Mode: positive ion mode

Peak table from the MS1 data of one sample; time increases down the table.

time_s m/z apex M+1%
683 111.984 1.9e1 -
683 288.637 7.1e0 -
683 108.966 3.0e0 -
683 568.252 4.1e0 -
684 165.989 1.3e1 -
684 149.952 5.1e0 -
684 288.129 4.1e0 -
685 537.302 1.9e1 -
685 633.213 1.7e1 -
685 242.892 5.1e0 -
685 243.892 1.2e1 -
685 144.988 9.1e0 -
685 570.230 4.1e0 -
686 479.294 3.2e1 -
686 117.961 1.0e1 -
686 140.995 2.3e1 -
686 568.231 1.3e1 -
686 112.522 1.0e1 -
687 111.522 3.3e1 -
687 184.984 2.8e1 -
687 538.319 8.1e0 -
687 281.088 3.0e0 -
688 113.018 1.8e1 -
688 130.969 2.7e1 -
688 184.991 2.3e1 -
688 580.267 9.1e0 -
688 109.517 6.1e0 -
688 243.224 5.1e0 -
688 126.962 4.5e0 -
689 532.362 1.9e1 -
690 100.509 3.4e1 -
690 354.277 2.1e1 -
690 579.286 3.4e1 -
690 165.982 1.3e1 -
691 337.277 2.1e1 -
691 366.361 5.9e0 -
691 185.985 4.1e0 -
691 171.156 4.1e0 -
691 653.231 3.0e0 -
691 241.885 2.0e1 -
691 480.334 4.1e0 -
692 469.236 1.6e1 -
692 159.968 8.1e0 -
692 524.308 6.1e0 -
693 101.010 7.1e0 -
693 101.043 2.0e0 -
693 145.955 1.5e1 -
693 114.972 7.1e0 -
694 147.971 9.1e0 -
694 243.889 1.3e1 -
694 117.963 9.1e0 -
695 288.628 7.1e0 -
695 223.984 6.4e0 -
695 542.807 2.0e0 -
696 115.966 2.8e1 -
696 169.981 1.1e1 -
696 487.247 3.0e1 -
696 112.518 1.9e1 -
696 185.992 6.1e0 -
696 110.519 5.1e0 -
696 560.179 3.0e0 -
697 111.114 2.0e0 -
697 241.889 2.6e1 -
697 247.892 3.0e0 -
697 155.977 3.0e0 -
698 333.242 1.9e1 -
698 102.094 7.1e0 -
699 336.268 1.3e1 -
699 101.508 7.1e0 -
699 279.235 2.3e1 -
700 102.133 4.1e0 -
700 110.977 4.1e0 -
700 149.992 4.1e0 -
700 204.975 3.0e0 -
701 100.014 9.1e0 -
701 149.031 2.0e0 -
701 126.969 1.0e1 -
701 124.960 4.1e0 -
702 223.993 8.9e0 -
702 143.962 3.2e1 -
702 128.955 3.0e1 -
702 533.367 5.1e0 -
702 183.967 4.1e0 -
702 114.080 4.1e0 -
702 113.068 2.0e0 -
702 109.096 2.0e0 -
703 158.003 1.4e1 -
703 153.985 9.1e0 -
703 471.265 7.7e0 -
703 171.148 6.1e0 -
703 131.971 4.1e0 -
703 496.345 2.1e1 -
703 112.960 1.0e1 -
704 101.963 3.0e0 -
704 108.018 3.0e0 -
704 537.310 1.3e1 -
704 163.999 7.1e0 -
704 114.017 6.2e0 -
705 108.963 4.1e0 -
705 188.973 3.0e0 -
